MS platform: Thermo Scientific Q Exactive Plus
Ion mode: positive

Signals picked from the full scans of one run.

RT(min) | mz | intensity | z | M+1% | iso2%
14.05 | 632.3995 | 1.8e6 | 1 | 37 | -
14.05 | 781.5271 | 1.2e6 | 1 | 45 | -
14.05 | 658.4724 | 7.0e5 | 1 | 39 | -
14.05 | 228.2321 | 6.8e5 | - | - | -
14.05 | 380.2764 | 6.6e5 | - | - | -
14.05 | 86.2846 | 6.4e5 | - | - | -
14.05 | 462.3346 | 5.7e5 | 2 | 56 | -
14.06 | 506.3783 | 1.4e6 | 2 | 54 | -
14.06 | 388.7896 | 1.1e6 | 2 | 38 | -
14.06 | 564.2946 | 9.7e5 | - | - | -
14.06 | 535.3811 | 6.0e5 | 2 | 80 | -
14.08 | 320.2791 | 2.5e6 | - | - | -
14.08 | 299.2577 | 1.6e6 | - | - | -
14.08 | 605.4222 | 1.1e6 | - | - | -
14.08 | 614.4462 | 1.1e6 | 1 | 27 | -
14.08 | 440.3212 | 7.3e5 | - | - | -
14.08 | 583.4405 | 4.6e5 | 1 | 43 | -
14.08 | 81.3915 | 4.3e5 | - | - | -
14.09 | 588.3731 | 2.5e6 | 1 | 38 | -
14.09 | 424.3261 | 2.3e6 | 1 | 19 | -
14.09 | 737.5007 | 2.1e6 | 1 | 39 | -
14.09 | 570.4201 | 1.5e6 | - | - | -
14.09 | 715.5194 | 6.9e5 | 1 | 44 | -
14.10 | 484.8671 | 6.9e5 | - | - | -
14.10 | 513.3678 | 6.5e5 | 2 | 58 | -
14.10 | 110.5215 | 5.3e5 | - | - | -
14.12 | 544.3469 | 4.2e6 | 1 | 31 | 9
14.12 | 693.4745 | 3.4e6 | 1 | 37 | -
14.12 | 818.5817 | 2.5e6 | 1 | 45 | -
14.12 | 561.3964 | 2.2e6 | 1 | 31 | -
14.12 | 671.4927 | 1.2e6 | 1 | 32 | -
14.12 | 380.3001 | 1.1e6 | - | - | -
14.12 | 549.3022 | 9.8e5 | - | - | -
14.12 | 539.4143 | 8.7e5 | - | - | -
14.12 | 507.3677 | 7.8e5 | 2 | 58 | -
14.12 | 184.9853 | 7.7e5 | - | - | -
14.12 | 626.4099 | 6.9e5 | - | - | -
14.12 | 425.2139 | 6.5e5 | - | - | -
14.12 | 491.3550 | 6.0e5 | 2 | 55 | -
14.12 | 430.2950 | 5.7e5 | - | - | -
14.12 | 709.4483 | 4.5e5 | 1 | 42 | -
14.13 | 774.5552 | 7.4e5 | - | - | -
14.13 | 524.3706 | 6.4e5 | - | - | -
14.13 | 689.4925 | 5.2e5 | 2 | 84 | -
14.14 | 627.4665 | 1.4e6 | 1 | 49 | -
14.14 | 485.3547 | 1.3e6 | 2 | 60 | -
14.15 | 463.3417 | 3.1e6 | 2 | 51 | -
14.15 | 505.2760 | 2.6e6 | - | - | -
14.15 | 182.9849 | 2.3e6 | - | - | -
14.15 | 730.5294 | 1.4e6 | 1 | 45 | -
14.15 | 200.2005 | 1.0e6 | - | - | -
14.15 | 514.3759 | 7.1e5 | - | - | -
14.15 | 711.5040 | 5.2e5 | 2 | 63 | -
14.15 | 665.4223 | 5.0e5 | - | - | -
14.17 | 394.3154 | 1.7e6 | 1 | 17 | -
14.17 | 492.3626 | 1.2e6 | 2 | 44 | -
14.17 | 399.2711 | 1.1e6 | - | - | -
14.17 | 628.4977 | 9.1e5 | - | - | -
14.17 | 667.4782 | 7.8e5 | 2 | 82 | -
14.17 | 138.9951 | 5.1e5 | - | - | -
14.17 | 136.0214 | 5.0e5 | - | - | -
14.18 | 441.3288 | 3.6e6 | 2 | 41 | -
14.18 | 583.4402 | 3.3e6 | - | - | -
14.18 | 482.3676 | 1.8e6 | 1 | 31 | 68
14.18 | 614.4460 | 1.0e6 | - | - | -
14.18 | 443.2969 | 7.9e5 | - | - | -
14.18 | 621.3955 | 5.6e5 | - | - | -
14.18 | 864.6234 | 5.1e5 | - | - | -
14.19 | 631.3651 | 3.8e6 | 1 | 32 | -
14.19 | 686.5031 | 3.2e6 | 1 | 43 | -
14.19 | 438.3419 | 2.5e6 | 1 | 25 | -
14.19 | 445.3667 | 1.3e6 | - | - | -
14.19 | 744.5088 | 8.8e5 | 1 | 52 | -
14.19 | 427.3559 | 7.2e5 | - | - | -
14.19 | 734.4676 | 6.4e5 | 1 | 50 | -
14.19 | 645.9658 | 5.8e5 | 2 | 45 | -
14.19 | 816.5644 | 5.7e5 | - | - | -
14.19 | 487.3228 | 4.6e5 | - | - | -
14.19 | 421.7933 | 4.5e5 | - | - | -
14.21 | 453.8391 | 2.1e6 | 2 | 45 | -
14.21 | 470.3497 | 1.8e6 | 1 | 15 | -
14.21 | 820.5969 | 1.7e6 | 1 | 45 | -
14.21 | 584.4722 | 1.2e6 | - | - | -
14.21 | 419.3160 | 1.1e6 | - | - | -
14.21 | 577.3699 | 8.4e5 | - | - | -
14.21 | 336.2739 | 7.2e5 | - | - | -
14.22 | 510.3990 | 3.2e6 | - | - | -
14.22 | 570.4199 | 1.8e6 | 1 | 23 | -
14.22 | 464.8302 | 1.5e6 | 2 | 49 | -
14.23 | 776.5715 | 3.8e6 | 1 | 44 | 14
14.23 | 540.4455 | 3.3e6 | - | - | -
14.23 | 906.6702 | 1.8e6 | 1 | 53 | 20
14.23 | 455.3332 | 1.0e6 | - | - | -
14.23 | 645.4654 | 9.8e5 | 1 | 27 | -
14.23 | 533.3440 | 9.0e5 | - | - | -
14.23 | 97.4252 | 7.5e5 | - | - | -
14.23 | 691.4458 | 5.9e5 | - | - | -
14.23 | 652.4548 | 4.6e5 | - | - | -
14.23 | 513.3670 | 4.4e5 | - | - | -
14.23 | 617.0966 | 4.4e5 | 3 | 57 | -
14.25 | 111.0200 | 3.3e6 | - | - | -
14.25 | 602.3880 | 1.4e6 | - | - | -
14.25 | 601.4388 | 1.3e6 | 2 | 49 | -
14.25 | 737.5006 | 7.2e5 | - | - | -
14.25 | 587.7469 | 4.4e5 | - | - | -
14.25 | 445.3264 | 4.3e5 | - | - | -
14.25 | 647.4195 | 4.3e5 | - | - | -
14.26 | 526.3941 | 2.2e6 | 1 | 33 | -
14.26 | 448.3370 | 2.0e6 | 2 | 43 | -
14.26 | 85.1001 | 1.7e6 | - | - | -
14.26 | 623.4519 | 1.4e6 | 2 | 60 | -
14.26 | 489.3174 | 8.8e5 | - | - | -
14.26 | 142.1589 | 7.9e5 | - | - | -
14.26 | 558.3990 | 7.1e5 | - | - | -
14.26 | 128.1432 | 6.6e5 | - | - | -
14.26 | 445.8279 | 5.0e5 | - | - | -
14.26 | 878.6389 | 4.9e5 | - | - | -
14.26 | 89.0585 | 4.7e5 | - | - | -
14.27 | 693.4749 | 1.4e6 | 1 | 36 | -
14.27 | 558.3630 | 1.2e6 | - | - | -
14.27 | 536.3886 | 1.1e6 | 2 | 53 | -
14.27 | 431.3507 | 9.1e5 | - | - | -
14.27 | 466.3281 | 6.1e5 | - | - | -
14.29 | 461.3445 | 2.0e6 | 2 | 57 | -
14.29 | 788.5349 | 1.1e6 | 1 | 44 | -
14.29 | 441.3719 | 1.0e6 | - | - | -
14.29 | 97.4239 | 8.6e5 | - | - | -
14.29 | 832.5971 | 8.0e5 | 1 | 54 | -
14.29 | 85.1016 | 7.1e5 | - | - | -
14.29 | 463.8226 | 5.5e5 | 2 | 48 | -
14.29 | 608.4279 | 5.0e5 | 2 | 54 | -
14.29 | 588.0817 | 4.5e5 | - | - | -
14.30 | 452.3936 | 4.0e6 | 1 | 27 | -
14.30 | 514.3758 | 2.3e6 | 2 | 53 | -
14.30 | 649.4478 | 2.0e6 | 1 | 28 | -
14.30 | 482.3677 | 1.9e6 | - | - | -
14.30 | 834.6130 | 1.3e6 | - | - | -
14.30 | 436.3409 | 9.3e5 | - | - | -
14.30 | 452.8311 | 6.1e5 | 2 | 43 | -
14.30 | 106.0890 | 5.4e5 | - | - | -
14.30 | 426.3239 | 4.6e5 | - | - | -
14.30 | 904.6544 | 4.5e5 | - | - | -
14.31 | 605.4221 | 2.4e6 | 1 | 38 | -
14.31 | 515.3547 | 1.3e6 | 1 | 30 | -
14.31 | 579.4257 | 1.2e6 | 2 | 67 | -
14.31 | 514.3362 | 1.0e6 | - | - | -
14.31 | 583.4405 | 4.6e5 | - | - | -
14.31 | 586.4147 | 4.6e5 | 2 | 64 | -
14.33 | 408.3678 | 1.8e6 | 1 | 29 | -
14.33 | 614.4463 | 5.3e5 | - | - | -
14.34 | 561.3962 | 3.2e6 | 1 | 34 | -
14.34 | 790.5867 | 1.7e6 | 1 | 43 | 11
14.34 | 228.2320 | 1.3e6 | - | - | -
14.34 | 539.4145 | 8.0e5 | - | - | -
14.35 | 471.3283 | 4.0e6 | 1 | 26 | -
14.35 | 495.3882 | 2.0e6 | - | - | -
14.35 | 438.3418 | 1.9e6 | 1 | 22 | -
14.35 | 557.4132 | 1.4e6 | 2 | 62 | -
14.35 | 472.8274 | 9.2e5 | - | - | -
14.35 | 540.4451 | 7.8e5 | - | - | -
14.35 | 734.4673 | 7.7e5 | - | - | -
14.35 | 922.6654 | 6.7e5 | - | - | -
14.35 | 564.4025 | 5.5e5 | 2 | 51 | -
14.35 | 543.7207 | 4.9e5 | 3 | 75 | -
14.35 | 494.4049 | 4.8e5 | - | - | -
14.36 | 451.3622 | 3.7e6 | 1 | 28 | -
14.36 | 746.5608 | 3.5e6 | 1 | 39 | 10
14.36 | 535.3992 | 1.6e6 | 2 | 57 | -
14.36 | 496.4197 | 1.3e6 | - | - | -
14.36 | 570.4204 | 1.1e6 | - | - | -
14.36 | 498.3628 | 8.3e5 | 2 | 61 | -
14.36 | 129.9874 | 7.7e5 | - | - | -
14.36 | 364.3416 | 6.1e5 | - | - | -
14.36 | 500.8404 | 4.3e5 | - | - | -
14.38 | 300.2894 | 4.2e6 | 1 | 21 | -
14.38 | 690.4412 | 1.0e6 | 1 | 37 | -
14.38 | 439.8237 | 9.5e5 | 2 | 54 | -
14.38 | 470.3112 | 9.5e5 | - | - | -
14.38 | 613.2990 | 7.6e5 | - | - | -
14.38 | 542.3891 | 5.7e5 | 2 | 50 | -
14.38 | 438.3780 | 4.6e5 | - | - | -
14.39 | 427.3025 | 3.4e6 | 1 | 26 | -
14.39 | 526.3942 | 1.6e6 | - | - | -
14.39 | 878.6381 | 1.4e6 | 1 | 50 | -
14.39 | 876.6237 | 1.4e6 | 1 | 58 | -
14.39 | 450.8148 | 1.3e6 | 2 | 44 | -
14.39 | 122.0962 | 6.0e5 | - | - | -
14.39 | 450.3785 | 5.9e5 | - | - | -
14.39 | 520.3758 | 4.7e5 | 2 | 57 | -
14.39 | 707.4902 | 4.4e5 | - | - | -
14.40 | 646.4155 | 1.2e6 | 1 | 39 | -
14.42 | 426.3240 | 3.3e6 | 2 | 45 | -
14.42 | 834.6136 | 2.7e6 | 1 | 46 | 13
14.42 | 428.8018 | 1.3e6 | - | - | -
14.42 | 417.8108 | 9.0e5 | 2 | 40 | -
14.42 | 438.8157 | 5.1e5 | - | - | -
14.43 | 482.3682 | 1.9e6 | 1 | 22 | -
14.43 | 383.2766 | 9.9e5 | - | - | -
14.44 | 602.3892 | 1.2e6 | 1 | 42 | -
14.44 | 447.3296 | 5.1e5 | 2 | 43 | -
14.44 | 795.5427 | 4.4e5 | 1 | 44 | -
14.46 | 438.3422 | 2.3e6 | 1 | 24 | -
14.46 | 513.3868 | 1.1e6 | 2 | 52 | -
14.47 | 297.2399 | 1.2e6 | - | - | -
14.47 | 275.2580 | 1.1e6 | - | - | -
14.48 | 558.3630 | 1.6e6 | 1 | 34 | -
14.48 | 334.2950 | 1.5e6 | - | - | -
14.48 | 751.5169 | 9.1e5 | 1 | 45 | -
14.48 | 420.2141 | 6.2e5 | - | - | -
14.48 | 82.9503 | 5.3e5 | - | - | -
14.48 | 584.4362 | 5.0e5 | - | - | -
14.48 | 563.3189 | 4.6e5 | - | - | -
14.50 | 394.3160 | 8.9e5 | 1 | 21 | -
14.50 | 590.3092 | 7.6e5 | - | - | -
14.50 | 452.3577 | 7.4e5 | 1 | 21 | -
14.50 | 656.4936 | 6.8e5 | - | - | -
14.50 | 696.4993 | 4.4e5 | 2 | 73 | -
14.51 | 707.4908 | 1.9e6 | 1 | 36 | -
14.51 | 560.5010 | 8.7e5 | 1 | 41 | -
14.51 | 540.4098 | 6.9e5 | 1 | 31 | -
14.51 | 484.4720 | 5.2e5 | 1 | 38 | -
14.51 | 492.3628 | 5.2e5 | 2 | 50 | -
14.52 | 538.5185 | 1.7e6 | 1 | 38 | -
14.52 | 674.4865 | 5.1e5 | 2 | 77 | -
14.52 | 672.4886 | 4.4e5 | - | - | -
14.54 | 663.4645 | 1.6e6 | 1 | 35 | -
14.54 | 514.3368 | 1.4e6 | 1 | 30 | -
14.54 | 612.4673 | 1.0e6 | 1 | 34 | -
14.54 | 470.3502 | 9.3e5 | 2 | 48 | -
14.54 | 519.2925 | 6.2e5 | - | - | -
14.54 | 744.5461 | 5.3e5 | 1 | 63 | -
14.55 | 326.3051 | 3.5e6 | 1 | 19 | -
14.55 | 496.3836 | 6.6e5 | - | - | -
14.55 | 846.5772 | 5.6e5 | 1 | 49 | -
14.56 | 482.8602 | 1.3e6 | 2 | 53 | -
14.56 | 700.5194 | 9.6e5 | 1 | 45 | -
14.56 | 448.3371 | 9.6e5 | 2 | 64 | -
14.56 | 628.4621 | 6.3e5 | 1 | 27 | -
14.58 | 619.4382 | 2.9e6 | 1 | 35 | 6
14.58 | 568.4414 | 2.1e6 | 1 | 28 | -
14.58 | 493.8512 | 1.2e6 | 2 | 56 | -
14.58 | 964.7127 | 5.9e5 | 1 | 46 | 18
14.58 | 597.4562 | 5.7e5 | 1 | 30 | -
14.58 | 834.6134 | 4.6e5 | 1 | 52 | -
14.59 | 531.2732 | 2.3e6 | 1 | 39 | -
14.59 | 656.4932 | 2.1e6 | 1 | 42 | -
14.59 | 576.3312 | 9.6e5 | - | - | -
14.59 | 630.4596 | 9.1e5 | 2 | 61 | -
14.59 | 499.3708 | 4.5e5 | 2 | 63 | -
14.60 | 575.4121 | 4.2e6 | 1 | 31 | 8
14.60 | 584.4360 | 1.1e6 | 1 | 31 | -
14.60 | 790.5873 | 9.9e5 | 1 | 47 | -
14.60 | 553.4300 | 9.3e5 | 1 | 45 | -
14.60 | 652.4733 | 6.0e5 | 2 | 82 | -
14.60 | 598.4879 | 5.6e5 | - | - | -
14.60 | 350.2898 | 4.8e5 | - | - | -
14.62 | 746.5612 | 1.5e6 | 1 | 39 | 8
14.63 | 612.4672 | 2.8e6 | 1 | 31 | -
14.63 | 490.3655 | 2.2e6 | 2 | 52 | -
14.63 | 554.4620 | 5.8e5 | 1 | 31 | -
14.63 | 492.8434 | 4.5e5 | 2 | 58 | -
14.64 | 540.4096 | 1.3e6 | - | - | -
14.64 | 509.4040 | 1.0e6 | 1 | 32 | -
14.66 | 702.5351 | 2.6e6 | 1 | 38 | 11
14.66 | 608.4466 | 8.4e5 | 2 | 66 | -
14.66 | 455.3447 | 7.2e5 | 2 | 61 | -
14.66 | 543.3966 | 4.4e5 | 2 | 49 | -
14.67 | 465.3779 | 2.9e6 | 1 | 29 | -
14.67 | 510.4356 | 1.5e6 | 1 | 30 | -
14.67 | 527.3838 | 1.0e6 | 2 | 63 | -
14.67 | 256.2633 | 9.9e5 | - | - | -
14.67 | 723.5402 | 4.9e5 | 1 | 50 | -
14.68 | 496.3834 | 1.4e6 | 1 | 23 | -
14.68 | 586.4333 | 8.9e5 | 2 | 76 | -
14.68 | 521.3834 | 6.8e5 | 2 | 62 | -
14.69 | 619.4377 | 5.7e5 | - | - | -
14.69 | 529.3703 | 5.7e5 | - | - | -
14.71 | 421.3518 | 3.0e6 | 1 | 25 | -
14.71 | 476.3501 | 2.0e6 | 2 | 52 | -
14.71 | 575.4121 | 1.4e6 | 1 | 35 | -
14.71 | 466.4096 | 1.3e6 | 1 | 27 | -
14.71 | 499.3707 | 1.2e6 | 2 | 53 | -
14.71 | 934.6656 | 1.2e6 | 1 | 38 | 18
14.71 | 564.4204 | 9.2e5 | 2 | 64 | -
14.71 | 467.8369 | 5.3e5 | 1 | 26 | -
14.71 | 848.6293 | 4.6e5 | 1 | 48 | -
14.71 | 584.4362 | 4.3e5 | - | - | -
14.72 | 485.3442 | 1.1e6 | 1 | 31 | -
14.72 | 478.8277 | 5.8e5 | 2 | 48 | -
14.72 | 804.6031 | 5.4e5 | 1 | 52 | -
14.73 | 452.3576 | 1.1e6 | 1 | 20 | -
14.75 | 399.3077 | 1.9e6 | 1 | 24 | 3
14.75 | 477.3575 | 1.8e6 | 2 | 46 | -
14.75 | 377.3257 | 1.8e6 | 1 | 25 | -
14.75 | 475.3422 | 6.6e5 | 2 | 65 | -
14.76 | 760.5775 | 9.1e5 | 1 | 38 | -
14.77 | 436.3630 | 3.7e6 | 1 | 26 | -
14.77 | 455.3449 | 1.9e6 | 2 | 49 | -
14.77 | 441.3183 | 9.9e5 | 1 | 22 | -
14.79 | 496.3840 | 6.6e5 | - | - | -
14.79 | 464.3580 | 4.8e5 | 1 | 25 | -
14.80 | 848.6298 | 5.0e5 | 1 | 45 | -
14.82 | 452.3581 | 5.6e5 | - | - | -
14.82 | 392.3370 | 1.0e6 | 1 | 23 | -
14.82 | 542.4073 | 6.8e5 | 2 | 57 | -
14.84 | 804.6038 | 8.1e5 | 1 | 43 | 11
14.88 | 333.3000 | 2.3e6 | 1 | 20 | 2
14.88 | 760.5778 | 1.8e6 | 1 | 43 | 12
14.88 | 350.3266 | 1.7e6 | 1 | 23 | -
14.88 | 355.2820 | 9.6e5 | 1 | 18 | -
14.89 | 716.5514 | 2.9e6 | 1 | 41 | 10
14.89 | 316.2848 | 2.5e6 | 1 | 18 | -
14.93 | 522.8722 | 1.1e6 | 2 | 52 | -
14.93 | 511.8814 | 7.2e5 | 2 | 62 | -
14.93 | 677.4808 | 4.4e5 | 1 | 33 | -
14.93 | 519.3869 | 1.9e6 | 2 | 55 | -
14.95 | 129.9875 | 5.6e5 | - | - | -
14.96 | 336.2897 | 2.2e6 | 1 | 22 | -
14.96 | 633.4544 | 5.7e5 | 1 | 39 | -
14.96 | 659.4812 | 5.2e5 | 2 | 56 | -
14.99 | 505.3709 | 3.2e6 | 2 | 51 | -
14.99 | 589.4282 | 1.1e6 | 1 | 36 | 6
14.99 | 556.4053 | 9.2e5 | 2 | 64 | -
14.99 | 626.4832 | 5.9e5 | 1 | 31 | -
14.99 | 637.4678 | 5.3e5 | 2 | 86 | -
15.01 | 369.2974 | 6.9e5 | 1 | 20 | -
15.01 | 507.8488 | 5.6e5 | 2 | 54 | -
15.02 | 582.4569 | 6.3e5 | 1 | 32 | -
15.03 | 545.4015 | 1.5e6 | 1 | 30 | 6
15.03 | 504.3632 | 8.2e5 | 2 | 51 | -
15.03 | 615.4548 | 5.1e5 | 2 | 65 | -
15.06 | 538.4306 | 7.5e5 | 1 | 31 | -
15.07 | 501.3756 | 2.3e6 | 1 | 29 | 5
15.09 | 593.4416 | 6.1e5 | 2 | 59 | -
15.10 | 494.4049 | 9.6e5 | 1 | 27 | -
15.11 | 698.4984 | 7.4e5 | 1 | 47 | 11
15.12 | 457.3497 | 1.6e6 | 1 | 28 | 4
15.15 | 450.3789 | 5.2e5 | 1 | 25 | -
15.19 | 571.4286 | 5.6e5 | 2 | 61 | -
15.20 | 328.3210 | 1.1e6 | 1 | 20 | -
15.25 | 512.5033 | 1.9e6 | 1 | 34 | 6
15.25 | 408.3681 | 1.3e6 | 1 | 25 | 3
15.25 | 556.5297 | 1.0e6 | 1 | 37 | 7
15.25 | 413.3235 | 5.8e5 | 1 | 27 | -
15.26 | 384.3470 | 1.6e6 | 1 | 26 | 3
15.26 | 427.3569 | 1.4e6 | 1 | 31 | 4
15.26 | 445.3674 | 7.1e5 | 1 | 30 | 5
15.26 | 338.3416 | 5.7e5 | 1 | 24 | -
15.27 | 406.3290 | 1.5e6 | 1 | 26 | 4
15.27 | 485.3597 | 1.2e6 | 1 | 33 | 6
15.28 | 730.5668 | 4.9e5 | 1 | 40 | 10
15.30 | 144.9821 | 1.3e6 | - | - | -
15.32 | 549.4150 | 3.0e6 | 2 | 59 | -
15.32 | 534.3918 | 2.2e6 | 2 | 58 | -
15.32 | 548.4076 | 1.1e6 | 2 | 59 | -
15.32 | 533.3842 | 7.5e5 | 2 | 54 | -
15.32 | 585.4260 | 5.4e5 | 2 | 67 | -
15.32 | 519.3686 | 4.9e5 | 2 | 50 | -
15.32 | 686.5406 | 1.2e6 | 1 | 41 | 8
15.34 | 642.5147 | 9.5e5 | 1 | 37 | -
15.38 | 144.9821 | 7.4e5 | - | - | -
15.40 | 598.4885 | 1.5e6 | 1 | 34 | 8
15.43 | 554.4623 | 1.6e6 | 1 | 32 | 6
15.47 | 144.9821 | 6.6e5 | - | - | -
15.50 | 510.4362 | 9.3e5 | 1 | 31 | 6
15.67 | 563.4131 | 8.4e5 | 2 | 59 | -
15.67 | 577.4287 | 4.3e5 | 2 | 68 | -
15.72 | 578.4364 | 9.5e5 | 2 | 64 | -
16.06 | 391.2843 | 8.4e5 | 1 | 26 | 4
16.17 | 607.4576 | 6.1e5 | 2 | 72 | -
16.85 | 144.9822 | 5.3e5 | - | - | -
17.21 | 144.9822 | 6.3e5 | - | - | -
17.25 | 144.9822 | 6.7e5 | 1 | 4 | 47
17.41 | 876.8014 | 5.4e5 | 1 | 62 | 20
17.50 | 144.9822 | 4.7e5 | - | - | -
17.52 | 124.0870 | 5.2e5 | - | - | -
17.55 | 144.9822 | 5.5e5 | - | - | -
17.58 | 144.9822 | 7.0e5 | - | - | -
17.66 | 144.9822 | 8.2e5 | - | - | -
17.78 | 144.9822 | 8.2e5 | - | - | -
17.84 | 144.9822 | 9.7e5 | - | - | -
17.84 | 146.9803 | 4.3e5 | - | - | -
17.94 | 144.9821 | 1.1e6 | - | - | -
18.00 | 123.0803 | 1.7e6 | 1 | 6 | -
18.00 | 128.1070 | 1.0e6 | 1 | 6 | -
18.02 | 122.0964 | 3.9e6 | - | - | -
18.02 | 90.9766 | 1.6e6 | - | - | -
18.02 | 107.9668 | 1.4e6 | - | - | -
18.02 | 540.5347 | 5.1e5 | 1 | 39 | -
18.05 | 158.9640 | 3.0e6 | - | - | -
18.05 | 129.9875 | 2.2e6 | - | - | -
18.05 | 265.9625 | 2.2e6 | - | - | -
18.05 | 90.0913 | 1.1e6 | - | - | -
18.05 | 104.0706 | 8.6e5 | - | - | -
18.05 | 87.0441 | 7.1e5 | - | - | -
18.05 | 197.9750 | 4.5e5 | - | - | -
18.05 | 333.9499 | 4.4e5 | - | - | -
18.05 | 156.1384 | 4.4e5 | - | - | -
18.05 | 401.9371 | 4.3e5 | - | - | -
18.06 | 224.1281 | 2.5e6 | - | - | -
